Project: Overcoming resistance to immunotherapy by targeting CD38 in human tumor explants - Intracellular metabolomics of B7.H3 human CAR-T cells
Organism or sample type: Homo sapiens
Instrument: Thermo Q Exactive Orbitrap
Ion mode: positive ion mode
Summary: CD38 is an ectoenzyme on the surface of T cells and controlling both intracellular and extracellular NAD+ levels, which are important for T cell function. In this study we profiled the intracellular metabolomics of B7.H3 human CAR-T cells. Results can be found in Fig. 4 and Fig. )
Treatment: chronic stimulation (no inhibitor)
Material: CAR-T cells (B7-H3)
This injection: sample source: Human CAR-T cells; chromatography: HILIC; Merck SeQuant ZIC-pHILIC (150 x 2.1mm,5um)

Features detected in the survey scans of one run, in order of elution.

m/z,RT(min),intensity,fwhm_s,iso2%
127.055,2.96,1.1e6,8,-
273.108,2.96,5.8e5,28,-
206.029,2.96,2.9e5,9,-
204.075,2.96,2.4e5,15,-
227.067,2.98,2.1e6,16,-
231.098,2.98,1.6e6,14,-
242.066,2.98,4.9e5,17,-
134.087,2.98,4.4e5,14,-
265.071,2.98,4.0e5,9,-
227.055,2.98,3.8e5,15,-
89.071,2.98,3.6e5,26,-
320.124,2.98,3.2e5,38,-
243.115,2.98,2.9e5,11,-
88.039,2.98,2.7e5,23,-
108.068,2.98,2.6e5,12,-
116.071,3.00,1.6e6,16,-
79.021,3.00,7.0e5,9,-
244.118,3.00,6.3e5,15,-
208.072,3.00,5.9e5,16,-
123.060,3.00,5.9e5,11,-
267.145,3.00,4.8e5,29,-
276.072,3.00,4.4e5,11,-
228.269,3.02,1.7e6,29,-
169.061,3.02,1.3e6,14,-
180.077,3.02,6.4e5,15,-
119.061,3.02,4.0e5,16,-
244.095,3.04,5.3e5,14,-
134.086,3.06,2.9e5,15,-
123.051,3.08,6.9e5,8,-
294.077,3.08,4.7e5,16,-
425.138,3.08,4.3e5,15,-
242.103,3.08,3.5e5,13,-
123.062,3.08,2.8e5,7,-
317.098,3.08,2.4e5,13,-
211.072,3.10,1.5e6,19,-
289.103,3.10,8.5e5,40,-
290.070,3.10,6.3e5,17,-
169.134,3.10,4.9e5,23,-
222.088,3.10,4.5e5,38,-
215.067,3.10,4.2e5,21,-
190.050,3.10,3.6e5,19,-
102.092,3.10,2.7e5,63,-
262.119,3.10,2.5e5,21,-
264.108,3.12,1.7e6,27,-
268.093,3.12,7.1e5,26,-
235.081,3.12,3.9e5,15,-
166.154,3.12,3.4e5,24,-
335.109,3.12,2.9e5,23,-
85.076,3.14,1.3e6,7,-
218.103,3.14,4.5e5,25,-
229.272,3.14,3.3e5,27,-
270.109,3.14,3.3e5,21,-
97.040,3.14,2.6e5,13,-
97.076,3.16,2.1e6,16,-
233.092,3.16,3.4e5,20,-
192.094,3.16,2.7e5,9,-
263.096,3.16,2.7e5,21,-
166.112,3.16,2.6e5,13,-
178.071,3.16,2.3e5,34,-
160.061,3.18,1.5e6,16,-
166.092,3.18,1.1e6,25,-
339.130,3.18,1.0e6,33,-
253.082,3.18,6.1e5,16,-
192.078,3.18,5.5e5,16,-
112.040,3.18,5.2e5,13,-
167.095,3.20,1.8e6,22,-
296.061,3.20,1.3e6,12,-
212.103,3.20,9.6e5,50,-
146.981,3.20,9.3e5,35,-
235.069,3.20,4.2e5,22,-
269.046,3.20,2.7e5,35,-
174.076,3.22,1.9e6,13,-
218.083,3.22,1.4e6,13,-
313.103,3.22,1.1e6,17,-
180.087,3.22,8.9e5,14,-
248.113,3.22,8.6e5,23,-
132.066,3.22,8.5e5,14,-
198.077,3.22,6.0e5,16,-
218.066,3.22,5.1e5,14,-
246.135,3.22,5.0e5,40,-
295.064,3.22,3.5e5,13,-
286.090,3.22,3.3e5,23,-
217.087,3.22,2.9e5,13,-
193.084,3.22,2.4e5,12,-
168.066,3.24,2.3e6,12,-
246.098,3.24,1.6e6,19,-
234.098,3.24,1.3e6,25,-
245.113,3.24,1.3e6,19,-
150.055,3.24,9.8e5,9,-
140.071,3.24,9.5e5,6,-
201.059,3.24,7.2e5,19,-
224.103,3.24,6.5e5,36,-
157.069,3.24,2.3e5,15,-
261.061,3.24,2.2e5,16,-
156.029,3.26,8.6e5,12,-
230.103,3.26,6.6e5,22,-
195.124,3.26,4.8e5,20,-
144.102,3.26,4.6e5,29,-
130.050,3.26,4.5e5,25,-
160.087,3.26,2.3e5,16,-
